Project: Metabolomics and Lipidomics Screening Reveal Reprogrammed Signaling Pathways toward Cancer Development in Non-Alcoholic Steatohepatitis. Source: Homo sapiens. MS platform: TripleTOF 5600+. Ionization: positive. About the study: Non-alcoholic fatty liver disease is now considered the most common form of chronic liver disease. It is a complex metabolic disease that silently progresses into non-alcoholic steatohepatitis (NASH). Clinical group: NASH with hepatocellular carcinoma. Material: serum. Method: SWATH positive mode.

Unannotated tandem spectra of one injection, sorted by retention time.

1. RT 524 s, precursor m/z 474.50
strong (>30%): 89.0610 133.0856 177.1127 341.0179 429.0889 445.1174 447.1108 457.2633 459.2782 465.7770
medium (5-30%): 221.0844 239.1492 283.1709 287.1486 327.2008 342.0172 369.1226 430.0893 446.1187 453.2082 457.7647 461.2896

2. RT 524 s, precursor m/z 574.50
strong (>30%): 547.3320 564.3575 572.3593
medium (5-30%): 89.0590 133.0845 177.1101 543.2981 548.3355 550.3463 560.3316 561.3318 562.3495 563.3575 565.3646 566.3664 567.0295 567.2775 567.3571 567.6910 569.2436 570.3454 572.8633

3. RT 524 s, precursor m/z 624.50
strong (>30%): 591.3587 608.3812 609.3858
medium (5-30%): 89.0586 133.0843 177.1111 355.0699 587.3273 592.3571 604.0463 604.3602 605.3513 606.3352 610.1788 610.3887 611.1793 612.1800 613.3464 614.3482
weak (<5%): 603.3807 606.8356 611.3803

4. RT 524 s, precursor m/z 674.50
strong (>30%): 635.3845 652.4089 653.4129
medium (5-30%): 89.0583 133.0844 177.1106 221.1378 636.3877 637.3859 654.4160 655.4067 657.3653 658.3665 669.3063 670.3067
weak (<5%): 265.1627 309.1901 650.3857 666.3817

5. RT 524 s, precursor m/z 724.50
strong (>30%): 713.3352 717.3652 718.3705 719.3905
medium (5-30%): 701.3920 714.3381 715.3369 720.4043
weak (<5%): 721.4101

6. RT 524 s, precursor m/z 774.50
strong (>30%): 757.3618 758.3663
medium (5-30%): 759.3630 760.3671

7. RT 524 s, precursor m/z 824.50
strong (>30%): 794.5067 795.0065 798.4929 801.3895 802.3953 803.8295 804.1656 804.4946 806.4862 807.4860 808.4929 809.4933 812.4766 813.4896 814.4934 821.5086
medium (5-30%): 800.4922 801.4984 803.3919 803.4911 806.9777 807.9917

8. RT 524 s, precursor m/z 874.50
strong (>30%): 841.5063 849.5189 850.0309 850.5172 851.0290 853.5098 854.5060 855.5115 858.5182 858.8653 859.5127 861.5151 862.5234 863.0297 863.5159 864.5167 868.8500 869.5250 870.5120 871.5238 872.5349 872.8735

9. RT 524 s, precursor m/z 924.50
strong (>30%): 903.5219 904.5573 905.5484 906.0665 906.5610 907.4484 908.4501 908.8861 909.5579 910.2244 910.5535 912.5330 913.5442 914.8953 915.2266 915.5593 915.8920 916.5464 917.5285 919.5513
medium (5-30%): 905.0606 919.8972

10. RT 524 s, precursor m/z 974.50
strong (>30%): 951.4844 971.3720 972.3711
medium (5-30%): 951.9125 952.2426 952.4786 952.5743 952.9182 953.2527 953.4993 954.5375 956.5618 957.2349 957.5543 958.2407 958.5641 959.5528 960.5674 961.5891 964.5502 967.5678 969.5894

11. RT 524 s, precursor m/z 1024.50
strong (>30%): 988.9456 989.2687 989.6146 1000.6240 1003.5842 1005.5865 1006.5984 1007.5549 1009.3284 1009.5978 1010.3367 1010.5947 1011.3342 1015.3958 1015.6146 1016.5679 1016.6226 1017.1213 1018.3911 1018.6113 1020.5712 1022.6147

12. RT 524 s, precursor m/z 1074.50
strong (>30%): 1048.6378 1051.4785 1054.5741 1054.6442 1055.6292 1057.6387 1058.4167 1058.5905 1060.3746 1062.6364 1063.6212 1063.9613 1064.6313 1065.2672 1066.9606 1068.5994 1070.0824 1070.6045 1071.5858 1071.6392 1072.2767 1072.4565

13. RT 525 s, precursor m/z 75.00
strong (>30%): 59.0522
medium (5-30%): 53.0031 60.0454 69.0460 70.0668
weak (<5%): 53.0367 55.0551 60.0811 68.0481

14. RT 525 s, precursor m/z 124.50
strong (>30%): 58.0659 59.0493 118.0851
medium (5-30%): 59.0736 65.0394 66.0447 70.0665 72.0811 73.0647 77.0384 81.0698 84.9612 91.0551 93.0573 108.0804 109.0647 115.0776 117.0633 119.0885 121.0285 121.0930 122.0985

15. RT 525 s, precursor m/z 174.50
strong (>30%): 55.0540 73.0635 79.0529 105.0686 107.0478 117.0627 118.0844 128.0620 130.0633 133.0630 135.0444 135.0983 149.0217 150.0227 161.1004 162.1134 163.0417 170.0929 172.1068
medium (5-30%): 65.0373 129.0639 156.0863

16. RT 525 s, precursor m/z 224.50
strong (>30%): 149.0249 159.0632 165.0562 205.1599
medium (5-30%): 77.0384 91.0543 93.0709 120.0807 121.0651 129.0692 130.0323 145.0996 161.0986 166.0807 203.1444 206.1625 207.1697 214.0899 217.1064 219.1810 220.1836 222.1131

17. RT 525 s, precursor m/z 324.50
strong (>30%): 89.0593 133.0854 177.1123 318.1960
medium (5-30%): 73.0282 80.0539 87.0448 102.0678 131.0712 155.0987 199.1270 221.1384 243.1542 265.1629 269.0995 296.1883 299.1254 301.1345 309.1869 317.1027 318.6972 319.1958

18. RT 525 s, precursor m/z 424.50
strong (>30%): 89.0609 133.0858 177.1105 399.2614 400.2628 404.2340 409.1833 412.7454 413.2412 415.2612 421.2478
medium (5-30%): 149.0245 185.1149 207.0340 221.0881 295.1019 371.2237 395.2309 407.1689 410.2054 414.2632 415.2227

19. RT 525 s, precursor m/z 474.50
strong (>30%): 89.0585 133.0862 177.1133 341.0206 342.0190 429.0929 445.1241 457.2697 459.2860 465.7773
medium (5-30%): 195.1236 239.1490 243.1245 281.0531 287.1527 327.2078 331.1784 343.0174 447.1254 451.2010 457.7705 461.3003

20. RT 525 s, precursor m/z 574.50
strong (>30%): 543.3029 547.3320 564.3594 565.3560 572.3630
medium (5-30%): 89.0607 133.0846 177.1130 497.2462 548.3212 550.3529 555.2438 556.3482 560.3303 562.3509 563.3535 566.3555 567.0292 567.2642 567.3713 569.2842 572.8685

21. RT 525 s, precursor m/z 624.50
strong (>30%): 591.3609 608.3846 609.3884
medium (5-30%): 89.0602 133.0858 177.1111 355.0696 587.3259 592.3566 604.0471 604.3572 605.3557 606.3456 606.8564 610.1810 610.3808 611.1814 612.1801 613.3424 614.3606 620.3737 622.3702

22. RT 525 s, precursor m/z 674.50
strong (>30%): 635.3887 652.4143 653.4204
medium (5-30%): 89.0611 133.0875 177.1138 221.1396 265.1671 636.3940 654.4192 655.4192 657.3714 658.3729 666.3881 669.3132 670.3136
weak (<5%): 309.1927 353.2224 591.3628 637.3915 671.3164

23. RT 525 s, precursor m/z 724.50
strong (>30%): 717.3695 718.3738
medium (5-30%): 701.4001 713.3403 714.3442 719.3836 720.3920

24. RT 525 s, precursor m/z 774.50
strong (>30%): 757.3621 758.3681
medium (5-30%): 759.3683 760.3644
weak (<5%): 764.4496

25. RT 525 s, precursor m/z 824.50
strong (>30%): 794.4974 795.0016 801.3881 802.3923 803.8199 804.1564 804.4841 807.4771 808.4880
medium (5-30%): 793.4916 795.4979 798.4988 799.1623 801.4880 802.4748 803.3923 812.4899 813.4931 816.4824 821.5035 821.8492 822.1816

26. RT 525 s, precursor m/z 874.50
strong (>30%): 836.5140 845.1805 850.0261 850.5334 851.0333 852.5140 854.5047 856.0367 857.5188 858.5217 859.5201 860.5189 861.5010 862.8585 863.1992 863.4427 863.5241 864.4243 867.5317 869.5198 872.5389 872.8688

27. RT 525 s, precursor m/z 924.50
strong (>30%): 900.5449 903.5400 905.5630 906.0630 906.5644 907.0604 907.4474 909.5556 909.8991 910.2313 910.5626 912.5460 913.5304 914.5460 914.8927 915.2291 915.5657 915.9032 916.2332 916.8766 919.5619 920.5718

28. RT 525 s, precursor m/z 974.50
strong (>30%): 951.4800 971.3803 972.3816
medium (5-30%): 790.2715 946.5850 951.9304 952.2520 952.4818 952.5861 952.9208 953.2694 953.5200 954.3670 956.5793 957.5632 958.5691 959.5872 960.1154 961.5773 964.5422 965.2510 965.5590

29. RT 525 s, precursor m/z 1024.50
strong (>30%): 983.5806 989.2690 989.9368 1003.2518 1003.6118 1009.1136 1009.3274 1010.6019 1012.5964 1016.6304 1017.6167 1018.3678 1018.6083
medium (5-30%): 1001.9280 1002.2659 1004.5950 1005.9537 1010.3109 1012.3384 1015.3859 1015.6262 1022.2756

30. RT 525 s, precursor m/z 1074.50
strong (>30%): 1051.4821 1052.6090 1054.2434 1054.6176 1055.1025 1055.5754 1058.3925 1059.3104 1060.6617 1061.6373 1062.3025 1062.6069 1063.6281 1064.3645 1064.9519 1065.3170 1067.5787 1068.6079 1069.6013 1070.6188 1071.0302 1071.5951

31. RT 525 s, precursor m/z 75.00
strong (>30%): 59.0521
medium (5-30%): 53.0015 56.0469 58.8697 60.0523 60.0807 61.0343 69.0438 72.0798
weak (<5%): 53.0382 55.0547 58.0636

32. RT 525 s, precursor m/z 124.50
strong (>30%): 58.0660 59.0497 59.0732 118.0858
medium (5-30%): 55.0556 65.0396 70.0667 72.0815 73.0657 77.0413 79.0564 80.0509 81.0720 91.0548 93.0593 105.0759 107.0727 108.0790 109.0731 114.0926 121.0310 122.0980

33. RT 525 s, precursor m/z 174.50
strong (>30%): 69.0700 84.9603 105.0701 135.0448 135.1012 149.0237 161.1001 162.1141 163.0384 163.1242 170.0993
medium (5-30%): 59.0489 73.0654 81.0690 91.0573 118.0883 128.0715 133.0669 145.0690 155.1094 157.0815 166.0896

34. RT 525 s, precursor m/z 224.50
strong (>30%): 93.0715 149.0252 159.0663 165.0602 205.1626 220.1830
medium (5-30%): 77.0389 91.0541 111.1184 119.0495 120.0834 129.0731 130.0351 133.0990 177.1295 179.1088 189.1245 206.1652 207.1663 217.1055 219.1801 222.1141

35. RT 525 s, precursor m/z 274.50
strong (>30%): 149.0242
medium (5-30%): 150.0261 205.0862 260.1871

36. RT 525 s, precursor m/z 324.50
strong (>30%): 89.0591 133.0861 177.1136 318.1973
medium (5-30%): 73.0273 87.0445 102.0671 112.8945 124.0815 131.0757 155.1004 199.1245 219.1251 221.1393 243.1512 283.1767 301.1509 305.1640 309.1940 315.1282 317.1140 318.7004

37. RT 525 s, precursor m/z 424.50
strong (>30%): 89.0591 133.0854 399.2623 412.7460 413.2422 415.2583 421.2520
medium (5-30%): 112.8958 131.0707 149.0242 177.1124 207.0325 221.0855 295.1014 379.2509 385.2403 400.2666 404.2364 409.1833 413.7537 416.2618 420.2478

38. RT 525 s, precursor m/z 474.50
strong (>30%): 89.0608 133.0876 177.1147 341.0193 429.0890 445.1226 457.2684 457.7728 459.2783 465.7843
medium (5-30%): 147.0679 195.1261 221.0866 243.1251 283.1782 342.0205 435.2556 446.1293 447.1218 453.2177 460.2914 466.2845

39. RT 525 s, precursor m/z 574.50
strong (>30%): 547.3346 564.3569 565.3665 572.3676
medium (5-30%): 133.0861 177.1105 543.3019 548.3409 550.3430 556.2726 560.3271 561.0175 561.3430 562.3453 563.3554 563.8688 566.3572 567.2677 567.3543 568.3071 570.3495 572.8658

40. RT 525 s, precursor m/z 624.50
strong (>30%): 591.3604 608.3865 609.3886
medium (5-30%): 89.0592 133.0866 177.1120 355.0699 356.0700 587.3218 592.3647 604.3580 605.3643 606.3625 606.8573 610.1810 610.3962 611.1847 612.1810 613.3444 614.3569 615.2866 618.8914

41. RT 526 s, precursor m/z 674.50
strong (>30%): 133.0876 635.3881 652.4144 653.4199
medium (5-30%): 89.0609 175.0982 177.1135 221.1408 265.1674 309.1943 397.2454 636.3902 637.3927 654.4214 655.4171 657.3708 669.3157 670.3160
weak (<5%): 131.0717 134.0901 658.3763 671.3170

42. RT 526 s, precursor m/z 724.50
strong (>30%): 717.3693 718.3748
medium (5-30%): 713.3400 714.3416 719.3829 720.3958
weak (<5%): 701.3989

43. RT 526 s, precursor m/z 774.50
strong (>30%): 757.3625 758.3665
medium (5-30%): 759.3640 760.3643

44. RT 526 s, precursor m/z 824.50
strong (>30%): 794.5117 794.9998 801.3903 802.3912 804.1618 824.4937
medium (5-30%): 793.4861 795.5037 797.8333 798.4996 799.1754 800.5003 802.4896 803.3871 803.8292 804.4938 806.4727 807.4929 808.4924 810.4808 817.4800 821.5180

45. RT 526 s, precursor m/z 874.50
strong (>30%): 841.5338 850.0325 850.5450 851.0375 852.5260 855.5184 856.5197 857.5331 858.1964 858.5186 862.5214 862.8656 863.2124 863.5249 864.0279 864.5287 868.8799 869.5117 871.0238 871.5285 872.5395 872.8771

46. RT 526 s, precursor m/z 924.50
strong (>30%): 902.5344 905.5700 907.4702 908.5382 909.5557 909.8987 910.2382 910.5518 913.5452 914.5596 914.8954 915.2387 915.5696 915.8967 919.5722
medium (5-30%): 900.8855 904.5663 908.8793 910.8968 916.2225 920.5667 920.8542

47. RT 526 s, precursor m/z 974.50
strong (>30%): 951.4846 971.3738 972.3775
medium (5-30%): 806.3011 937.5817 950.9228 951.2479 951.9202 952.2536 952.4835 952.5870 952.9252 953.2463 953.4838 953.8890 957.2547 957.5601 959.5553 961.0920 961.6057 965.2468 970.5720

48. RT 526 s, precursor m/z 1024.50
strong (>30%): 983.6144 983.9440 989.2833 989.6013 994.6006 996.6041 1000.5466 1001.5708 1003.9448 1005.0886 1005.5894 1006.6151 1009.3297 1009.6153 1010.3266 1014.5946 1015.6151 1016.3873 1016.6275 1017.1274 1018.6057 1020.6406

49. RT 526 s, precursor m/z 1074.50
strong (>30%): 1040.2954 1050.4642 1051.5574 1052.0930 1052.6010 1052.8652 1054.2802 1054.6132 1055.6372 1056.5996 1057.3224 1057.6246 1058.6512 1059.3958 1061.6169 1062.6339 1067.5802 1068.6051 1069.2842 1069.5784 1070.6007 1072.6425

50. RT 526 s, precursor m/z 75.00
strong (>30%): 59.0508 69.0445
medium (5-30%): 50.0154 53.0007 55.0538 60.0530 60.0804 61.0288 65.0352 70.0640 72.0425 72.0788
weak (<5%): 71.0722

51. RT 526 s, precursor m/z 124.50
strong (>30%): 58.0656 118.0869
medium (5-30%): 55.0550 59.0502 59.0734 65.0383 67.0546 69.0708 70.0666 72.0814 73.0654 77.0395 84.9594 91.0553 100.0755 107.0748 108.0790 114.0924 119.0907 120.0524 121.0307 122.0949

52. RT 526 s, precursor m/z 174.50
strong (>30%): 135.0450 149.0247 162.1110 163.0417
medium (5-30%): 59.0497 73.0669 84.9594 107.0504 109.1029 115.0582 118.0858 120.0813 133.0645 135.1030 151.1081 161.0623 161.1020 162.0600 163.1201 165.0522 170.0964 171.1500

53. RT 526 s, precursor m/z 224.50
strong (>30%): 149.0240 159.0681 165.0538 205.1578
medium (5-30%): 91.0541 93.0709 119.0479 120.0806 121.0654 130.0332 135.1179 145.0974 173.0871 177.0542 177.1273 201.1182 206.1619 217.1043 219.1748 220.1816 221.1886 222.1117

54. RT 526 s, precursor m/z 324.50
strong (>30%): 89.0590 133.0856 177.1122 318.1965
medium (5-30%): 73.0278 87.0431 112.8946 124.0793 155.0993 175.0884 199.1260 221.1385 239.1498 243.1537 255.1148 265.1679 296.1821 301.1453 309.1967 317.1168 318.1269 318.6995

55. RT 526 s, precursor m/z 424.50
strong (>30%): 89.0605 133.0844 177.1121 399.2565 404.2327 409.1929 412.7489 413.2466 415.2560 421.2501
medium (5-30%): 112.8951 131.0700 149.0186 175.0975 207.0325 221.0898 283.1752 295.1006 341.0175 402.1824 405.2388 414.2628

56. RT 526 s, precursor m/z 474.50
strong (>30%): 89.0603 133.0853 177.1102 221.0826 239.1495 287.1476 341.0169 342.0165 429.0885 430.0877 445.1158 446.1174 453.2112 457.2608 457.7628 459.2820 465.7746
medium (5-30%): 283.1744 371.2270 435.2502 447.1134 455.2453

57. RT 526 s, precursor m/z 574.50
strong (>30%): 547.3362 560.3267 564.3627 565.3665 572.3674
medium (5-30%): 133.0871 177.1109 543.3008 548.3397 555.2742 557.3589 561.3453 562.3516 563.3572 564.8585 565.2646 566.3615 566.6948 567.0248 567.3607 571.3586 572.8652

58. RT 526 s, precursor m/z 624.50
strong (>30%): 591.3608 604.3536 608.3870 609.3903 610.1829
medium (5-30%): 89.0584 133.0858 177.1116 355.0706 357.0653 587.3278 592.3564 604.0504 605.3547 606.3391 610.3917 611.1786 612.1826 613.3359 618.3848 619.8937 622.3743

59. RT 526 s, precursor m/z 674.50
strong (>30%): 133.0867 635.3853 652.4124 653.4164
medium (5-30%): 89.0603 177.1132 221.1386 265.1662 309.1927 353.2192 636.3894 637.3937 654.4171 655.4127 657.3722 658.3619 669.3095 670.3152
weak (<5%): 131.0719 175.0972

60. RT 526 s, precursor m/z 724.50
strong (>30%): 717.3654 718.3721
medium (5-30%): 701.3945 713.3356 714.3409 719.3792 720.3864

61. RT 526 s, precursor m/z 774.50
strong (>30%): 757.3627 758.3667
medium (5-30%): 759.3698 760.3615

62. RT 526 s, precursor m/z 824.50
strong (>30%): 801.3880 802.3793 804.4902
medium (5-30%): 794.4994 794.9991 801.4838 802.4730 803.3865 803.8325 804.1682 805.4736 806.4662 807.4747 808.4933 809.4857 810.4753 812.4870 814.4810 816.4904 821.5054 821.8407 822.4951

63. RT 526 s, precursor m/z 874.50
strong (>30%): 841.5215 849.5319 850.0406 850.5402 851.0361 852.8149 854.5025 856.5049 858.0372 858.1962 858.5271 861.5002 862.5313 862.8624 863.2086 863.5320 867.5205 868.5190 869.5013 870.5156 872.5338 872.8737
